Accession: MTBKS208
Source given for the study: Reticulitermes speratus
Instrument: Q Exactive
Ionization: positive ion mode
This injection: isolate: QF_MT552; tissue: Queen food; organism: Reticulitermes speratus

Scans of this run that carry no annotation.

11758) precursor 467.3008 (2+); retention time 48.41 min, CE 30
strong (>30%): 89.0607 91.5949 133.0864
medium (5-30%): 76.3488 85.6093 87.0447 96.5648 155.0996 177.1127 180.9168 858.6989

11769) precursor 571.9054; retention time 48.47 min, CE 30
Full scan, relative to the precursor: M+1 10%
strong (>30%): 178.1404 254.9945 343.3488 424.8045 425.9073 474.2224 483.4840 502.7412 512.3291

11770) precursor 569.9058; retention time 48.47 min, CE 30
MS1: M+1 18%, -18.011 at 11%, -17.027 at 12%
strong (>30%): 57.0706 71.0860 73.9940 122.0523 206.8120 422.8026

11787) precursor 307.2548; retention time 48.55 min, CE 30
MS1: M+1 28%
strong (>30%): 69.0708 111.1174 112.1208 113.1240
medium (5-30%): 70.0741 201.1758
weak (<5%): 200.1730

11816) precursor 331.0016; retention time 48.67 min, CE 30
strong (>30%): 98.9848
medium (5-30%): 159.0422 169.0862 174.9918 176.9899 223.0643
weak (<5%): 308.8952 325.1078

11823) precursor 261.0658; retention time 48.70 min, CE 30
strong (>30%): 159.9695 177.9567
medium (5-30%): 113.9643 118.9430 135.9458 136.9538 141.9589 153.9563 158.9748 159.9469 160.9902 179.0007 185.9848 189.9932 202.0170 217.9882 220.0038
weak (<5%): 157.1232 162.9694

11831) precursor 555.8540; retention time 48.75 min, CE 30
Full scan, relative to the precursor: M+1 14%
strong (>30%): 422.8029
medium (5-30%): 113.9016 324.3779 354.8131 356.8271 395.8219 485.8121 506.8974

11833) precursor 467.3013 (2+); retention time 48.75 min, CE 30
strong (>30%): 89.0605 91.5905 133.0861
medium (5-30%): 80.0555 82.3203 83.5651 91.5962 108.1405 273.9910 409.6287 601.1799 900.1870

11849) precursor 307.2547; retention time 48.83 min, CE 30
strong (>30%): 69.0708 111.1175 112.1208
medium (5-30%): 70.0741 113.1241 200.1732 201.1759
weak (<5%): 199.1697

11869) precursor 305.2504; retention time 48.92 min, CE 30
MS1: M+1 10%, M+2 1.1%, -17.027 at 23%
strong (>30%): 111.1174
medium (5-30%): 69.0707 112.1207 199.1697

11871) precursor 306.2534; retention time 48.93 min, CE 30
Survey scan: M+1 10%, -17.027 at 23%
strong (>30%): 69.0707 111.1174 112.1207
medium (5-30%): 70.0740 113.1240 200.1730

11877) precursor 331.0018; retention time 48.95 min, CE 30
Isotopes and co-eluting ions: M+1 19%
strong (>30%): 98.9847
medium (5-30%): 159.0417 176.9893 223.0637 225.0434
weak (<5%): 149.0240 174.9927

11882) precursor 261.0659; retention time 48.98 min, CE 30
strong (>30%): 177.9566
medium (5-30%): 113.9640 118.9430 135.9456 136.9536 141.9588 153.9563 157.1223 158.9742 159.9465 159.9694 179.0002 185.9848 189.9932 202.0157 217.9880 220.0034
weak (<5%): 90.9482

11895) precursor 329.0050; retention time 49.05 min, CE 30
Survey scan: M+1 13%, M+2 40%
strong (>30%): 98.9847
medium (5-30%): 159.0424 174.9928 184.9694
weak (<5%): 176.9899

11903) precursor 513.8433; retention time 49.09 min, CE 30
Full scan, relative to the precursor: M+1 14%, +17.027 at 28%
strong (>30%): 60.9763 66.0008 71.0865 127.8743 128.1419 155.8664 425.3238

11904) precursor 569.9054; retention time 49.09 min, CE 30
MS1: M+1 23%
strong (>30%): 102.1295 133.0869 142.0352 422.8014

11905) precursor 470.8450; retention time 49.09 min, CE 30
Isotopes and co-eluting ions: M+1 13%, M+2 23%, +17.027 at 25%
strong (>30%): 58.9509 71.0865 75.8760 160.2051 241.9889 355.7449

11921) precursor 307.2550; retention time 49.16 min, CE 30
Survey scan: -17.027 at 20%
strong (>30%): 69.0708 111.1174 112.1207
medium (5-30%): 70.0741 113.1241 201.1753

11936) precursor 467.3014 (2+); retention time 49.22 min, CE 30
strong (>30%): 89.0605 91.5945 133.0862 177.1122
medium (5-30%): 74.3124 83.6993 91.5893 106.3658 112.5604 149.8754 152.0128 155.0992 193.5443 249.9262 253.0407 294.0504 394.0134 577.8806

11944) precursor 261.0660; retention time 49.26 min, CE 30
strong (>30%): 177.9568
medium (5-30%): 118.9432 135.9458 136.9538 141.9589 153.9562 158.9749 159.9473 159.9696 179.0006 185.9860 189.9933 202.0165 217.9881 220.0042
weak (<5%): 160.9901

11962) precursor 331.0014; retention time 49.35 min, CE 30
strong (>30%): 98.9848
medium (5-30%): 159.0424 174.9919 176.9895 223.0642
weak (<5%): 111.0445

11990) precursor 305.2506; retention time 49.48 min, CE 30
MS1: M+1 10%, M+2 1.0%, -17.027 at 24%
strong (>30%): 69.0707 111.1174
medium (5-30%): 112.1207 199.1696

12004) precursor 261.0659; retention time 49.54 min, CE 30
strong (>30%): 177.9567
medium (5-30%): 113.9642 135.9457 136.9535 141.9589 153.9562 157.1230 158.9745 159.9474 159.9695 160.9893 179.0006 189.9938 202.0166 217.9880 220.0041
weak (<5%): 185.9854

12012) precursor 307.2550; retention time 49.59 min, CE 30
strong (>30%): 69.0708 111.1175 112.1207 113.1240
medium (5-30%): 70.0741 201.1758
weak (<5%): 200.1734

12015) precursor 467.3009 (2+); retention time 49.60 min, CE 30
strong (>30%): 89.0606 91.5924 133.0864
medium (5-30%): 95.9471 115.8619 135.7601 162.3231 177.1123 420.2391

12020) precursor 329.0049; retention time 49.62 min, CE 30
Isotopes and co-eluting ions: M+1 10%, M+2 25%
strong (>30%): 98.9847
medium (5-30%): 174.9924
weak (<5%): 159.0419 176.9897 184.9701

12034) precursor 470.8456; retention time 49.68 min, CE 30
strong (>30%): 91.5916 91.5968
medium (5-30%): 50.1433 54.5182 101.5662 118.7811 223.1372 343.9927

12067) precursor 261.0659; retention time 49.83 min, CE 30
strong (>30%): 177.9567
medium (5-30%): 113.9643 118.9433 135.9459 136.9536 141.9589 153.9564 157.1227 158.9749 159.9466 159.9695 179.0004 185.9855 189.9929 202.0159 217.9882 220.0040
weak (<5%): 160.9900

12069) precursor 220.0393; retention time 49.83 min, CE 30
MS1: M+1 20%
strong (>30%): 57.0707 59.0502 87.0451 89.0603 95.0499 101.0604 118.9431 135.9457 136.9532 147.0807 153.9565 159.1573 177.9574 202.1242 203.1441 205.1590
medium (5-30%): 83.0864 95.0858 119.0854 159.1026

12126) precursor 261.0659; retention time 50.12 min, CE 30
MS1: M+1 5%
strong (>30%): 177.9568
medium (5-30%): 118.9431 135.9458 136.9536 141.9589 153.9564 157.1231 158.9747 159.9467 159.9695 179.0005 185.9853 202.0163 217.9881 220.0038
weak (<5%): 113.9643 163.9771

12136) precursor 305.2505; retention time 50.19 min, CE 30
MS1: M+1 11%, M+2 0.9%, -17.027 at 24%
strong (>30%): 69.0707 111.1174
medium (5-30%): 112.1207 199.1695

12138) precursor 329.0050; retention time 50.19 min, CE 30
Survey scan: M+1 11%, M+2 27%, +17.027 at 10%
strong (>30%): 98.9848
medium (5-30%): 174.9925
weak (<5%): 176.9896

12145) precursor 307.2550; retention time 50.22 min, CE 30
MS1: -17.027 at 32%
strong (>30%): 69.0708 111.1175 112.1208
medium (5-30%): 70.0741 113.1241 201.1758

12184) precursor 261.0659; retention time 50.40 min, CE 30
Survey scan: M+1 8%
strong (>30%): 177.9567
medium (5-30%): 135.9457 136.9535 141.9591 153.9564 158.9747 159.9468 159.9696 179.0005 185.9853 189.9933 202.0161 217.9881 220.0038
weak (<5%): 113.9640 118.9432 157.1227 160.9901

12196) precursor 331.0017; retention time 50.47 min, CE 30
strong (>30%): 98.9848
medium (5-30%): 159.0419 174.9920 176.9901 223.0639
weak (<5%): 109.1018 149.0241

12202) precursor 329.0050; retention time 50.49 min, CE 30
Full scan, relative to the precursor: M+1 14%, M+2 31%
strong (>30%): 98.9847
medium (5-30%): 174.9928
weak (<5%): 159.0424 176.9900

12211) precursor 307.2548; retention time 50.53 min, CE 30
strong (>30%): 69.0708 111.1174 112.1207
medium (5-30%): 70.0741 113.1240 201.1755

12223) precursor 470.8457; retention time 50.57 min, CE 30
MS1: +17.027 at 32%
strong (>30%): 65.9438 125.1180 137.9199 160.1377 317.7344 338.8050 381.0370

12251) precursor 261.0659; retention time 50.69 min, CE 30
strong (>30%): 177.9567
medium (5-30%): 113.9643 135.9456 136.9536 141.9588 153.9563 158.9746 159.9471 159.9694 160.9902 179.0003 185.9855 189.9931 217.9879 220.0035
weak (<5%): 118.9432 157.1228 202.0168

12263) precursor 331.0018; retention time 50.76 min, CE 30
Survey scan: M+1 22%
strong (>30%): 98.9847
medium (5-30%): 174.9919 176.9899 223.0650
weak (<5%): 159.0413

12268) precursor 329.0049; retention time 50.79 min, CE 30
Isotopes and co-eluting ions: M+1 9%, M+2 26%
strong (>30%): 98.9848
medium (5-30%): 159.0417 174.9923
weak (<5%): 176.9899 184.9701

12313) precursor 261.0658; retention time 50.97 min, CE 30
strong (>30%): 177.9567
medium (5-30%): 135.9459 136.9542 141.9589 153.9562 158.9748 159.9471 159.9695 179.0005 189.9925 202.0162 217.9882 220.0035
weak (<5%): 118.9429 185.9851

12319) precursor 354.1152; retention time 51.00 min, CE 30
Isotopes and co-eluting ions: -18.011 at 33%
strong (>30%): 128.0537 139.1410 168.9785 198.2537 266.8450 269.0137

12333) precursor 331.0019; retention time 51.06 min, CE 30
strong (>30%): 98.9848
medium (5-30%): 159.0426 176.9896 223.0640
weak (<5%): 174.9928

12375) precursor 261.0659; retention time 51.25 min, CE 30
strong (>30%): 177.9567
medium (5-30%): 135.9455 136.9535 141.9588 153.9565 157.1225 158.9746 159.9464 159.9694 179.0004 185.9857 189.9931 202.0158 217.9880 220.0034
weak (<5%): 113.9641 118.9429 160.9905

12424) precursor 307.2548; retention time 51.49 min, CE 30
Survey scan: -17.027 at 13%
strong (>30%): 69.0707 111.1174 112.1207
medium (5-30%): 70.0741 113.1240 201.1754
weak (<5%): 200.1730

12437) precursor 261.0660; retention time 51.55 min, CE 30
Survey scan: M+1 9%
strong (>30%): 177.9567
medium (5-30%): 118.9431 135.9458 136.9537 141.9590 153.9564 158.9748 159.9467 159.9694 179.0007 189.9930 202.0157 217.9880 220.0037
weak (<5%): 113.9643 160.9900 185.9853

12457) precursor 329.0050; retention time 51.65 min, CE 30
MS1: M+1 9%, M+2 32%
strong (>30%): 98.9848
medium (5-30%): 174.9924 176.9890
weak (<5%): 159.0422

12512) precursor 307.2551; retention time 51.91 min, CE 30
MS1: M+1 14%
strong (>30%): 69.0708 111.1174 112.1207
medium (5-30%): 70.0740 113.1241 201.1752
weak (<5%): 200.1733

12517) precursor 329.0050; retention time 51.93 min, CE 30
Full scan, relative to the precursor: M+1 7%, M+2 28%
strong (>30%): 98.9847
medium (5-30%): 174.9926
weak (<5%): 159.0421

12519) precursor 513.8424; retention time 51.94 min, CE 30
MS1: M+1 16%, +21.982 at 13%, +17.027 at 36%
strong (>30%): 91.5933
medium (5-30%): 54.2259 59.2339 61.4438 69.7628 74.8464 76.4438 81.2040 88.7643 93.2561 138.5256 302.4374

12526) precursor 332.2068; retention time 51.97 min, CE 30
strong (>30%): 1327.6218 1655.9948 1997.4977 2105.6565

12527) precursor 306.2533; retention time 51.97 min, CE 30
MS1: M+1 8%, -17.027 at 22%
strong (>30%): 69.0707 111.1174 112.1207
medium (5-30%): 70.0740 113.1240 200.1729

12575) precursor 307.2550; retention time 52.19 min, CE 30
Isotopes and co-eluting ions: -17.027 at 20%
strong (>30%): 69.0708 111.1174 112.1207
medium (5-30%): 70.0740 113.1241
weak (<5%): 200.1738 201.1757

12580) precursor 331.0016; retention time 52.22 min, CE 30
strong (>30%): 98.9848
medium (5-30%): 176.9894 223.0639

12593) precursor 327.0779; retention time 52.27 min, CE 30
strong (>30%): 98.9847
medium (5-30%): 174.9924 327.0767

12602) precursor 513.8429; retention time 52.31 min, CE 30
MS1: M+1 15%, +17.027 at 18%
strong (>30%): 91.5937 340.7974
medium (5-30%): 54.8290 61.6939 64.3694 67.6997 85.7384 433.8496 436.8409

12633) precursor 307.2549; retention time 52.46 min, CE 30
strong (>30%): 69.0707 111.1174 112.1208 113.1240
medium (5-30%): 70.0741
weak (<5%): 200.1734 201.1757

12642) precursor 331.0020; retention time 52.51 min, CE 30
strong (>30%): 98.9847
medium (5-30%): 159.0427 174.9930 176.9898 223.0641

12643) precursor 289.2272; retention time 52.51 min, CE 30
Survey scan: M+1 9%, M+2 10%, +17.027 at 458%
strong (>30%): 69.0708 70.0741 111.1175 112.1208
medium (5-30%): 113.1240
weak (<5%): 55.0550

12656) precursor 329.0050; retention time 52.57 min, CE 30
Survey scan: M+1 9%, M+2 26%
strong (>30%): 98.9848
medium (5-30%): 159.0419 174.9925

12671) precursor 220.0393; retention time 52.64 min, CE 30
strong (>30%): 59.0501 87.0449 89.0604 99.0445 101.0602 115.0757 123.0803 129.0552 135.9455 136.9529 145.1008 159.0648 159.1167 175.1476 176.9732 177.9568 177.9726 185.0822 203.0906 203.1088 203.1273 205.1586

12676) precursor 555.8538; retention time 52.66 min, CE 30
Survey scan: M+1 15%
strong (>30%): 91.5913 422.8051
medium (5-30%): 56.8087 104.6585 110.4503 164.8009 179.2484 261.3118
